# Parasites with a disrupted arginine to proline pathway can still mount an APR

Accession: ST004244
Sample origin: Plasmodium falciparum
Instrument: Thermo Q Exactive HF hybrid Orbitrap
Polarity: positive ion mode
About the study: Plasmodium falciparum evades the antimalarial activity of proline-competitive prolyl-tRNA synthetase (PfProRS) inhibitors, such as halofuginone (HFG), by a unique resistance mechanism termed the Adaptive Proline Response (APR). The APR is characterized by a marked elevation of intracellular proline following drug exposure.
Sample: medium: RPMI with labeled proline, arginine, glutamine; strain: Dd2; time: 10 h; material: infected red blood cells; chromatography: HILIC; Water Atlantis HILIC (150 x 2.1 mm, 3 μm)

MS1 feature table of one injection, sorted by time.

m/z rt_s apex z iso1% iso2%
118.065 350 6.7e5 - - -
196.169 351 2.9e6 - - -
730.537 351 3.6e5 1 45 -
216.085 351 9.5e5 - - -
165.113 351 6.3e5 - - -
214.086 351 3.2e5 - - -
172.133 352 7.6e5 - - -
314.304 352 4.0e5 1 20 14
153.077 352 3.3e5 1 8 -
196.169 352 3.0e6 1 15 -
317.323 352 1.5e6 - - -
165.113 352 7.9e5 - - -
374.362 352 5.9e5 1 23 -
188.228 352 5.6e5 - - -
244.263 352 1.9e6 - - -
143.118 352 3.7e5 - - -
100.075 353 2.9e6 - - -
216.085 353 1.0e6 - - -
195.087 353 8.7e5 - - -
245.266 353 3.3e5 - - -
346.309 353 1.2e6 1 21 3
388.253 353 7.0e5 1 22 -
74.096 353 6.5e5 - - -
172.133 353 7.4e5 - - -
102.128 353 4.6e5 - - -
286.310 354 4.6e5 1 17 -
118.065 354 6.1e5 - - -
346.331 354 4.2e5 1 26 -
195.087 354 8.7e5 - - -
228.268 354 3.5e5 - - -
158.027 355 1.8e6 1 7 -
187.225 355 2.8e6 - - -
340.393 355 1.0e6 - - -
112.050 355 3.5e5 - - -
244.263 356 1.7e6 - - -
101.071 356 3.5e5 - - -
158.027 356 1.8e6 - - -
141.000 356 6.5e5 - - -
102.128 356 4.5e5 - - -
615.453 356 4.5e5 2 62 -
330.336 356 7.7e5 1 23 -
165.113 357 7.8e5 - - -
102.128 357 4.1e5 - - -
101.071 357 3.8e5 - - -
258.278 357 1.1e6 1 18 -
74.096 357 6.3e5 - - -
130.159 358 3.0e6 - - -
312.362 358 1.7e6 1 23 2
242.284 358 6.2e5 1 19 -
194.154 358 3.5e5 - - -
636.422 358 3.4e5 - - -
634.406 358 6.1e5 1 36 -
118.065 359 6.3e5 - - -
272.294 359 5.7e5 - - -
144.982 359 5.1e5 - - -
302.304 359 2.9e6 1 20 1
245.185 359 7.7e5 - - -
200.237 359 3.6e5 1 19 -
318.278 359 7.9e5 - - -
304.284 359 5.9e5 - - -
430.388 359 3.1e5 1 34 -
202.216 360 8.1e5 - - -
348.325 360 9.9e5 1 26 -
290.296 360 4.3e5 - - -
172.133 360 6.9e5 - - -
101.071 360 4.4e5 - - -
195.087 360 8.9e5 - - -
165.113 360 7.7e5 - - -
198.128 361 6.4e5 1 17 -
118.065 361 7.4e5 - - -
244.263 361 1.7e6 - - -
608.391 361 1.3e6 1 33 9
102.128 361 4.9e5 - - -
284.330 361 1.9e6 1 20 3
230.247 362 2.1e6 1 16 -
74.096 362 7.1e5 - - -
141.000 362 6.4e5 - - -
101.071 362 5.3e5 - - -
118.065 362 6.6e5 - - -
214.253 362 5.6e5 - - -
195.088 362 8.9e5 - - -
402.357 362 4.1e5 1 24 -
637.467 362 3.3e5 - - -
158.027 363 1.8e6 - - -
112.050 363 1.2e6 - - -
103.955 363 4.5e5 - - -
141.958 363 3.2e5 - - -
231.170 364 1.4e6 - - -
118.065 364 6.2e5 - - -
353.935 364 3.8e5 - - -
100.075 365 3.0e6 - - -
558.318 365 1.9e6 1 29 5
231.170 365 1.5e6 - - -
768.549 365 4.9e5 1 49 11
746.568 365 4.7e5 1 40 14
101.071 365 5.0e5 - - -
158.027 365 1.9e6 - - -
103.955 365 5.7e5 - - -
165.113 365 7.2e5 - - -
332.315 365 3.8e5 - - -
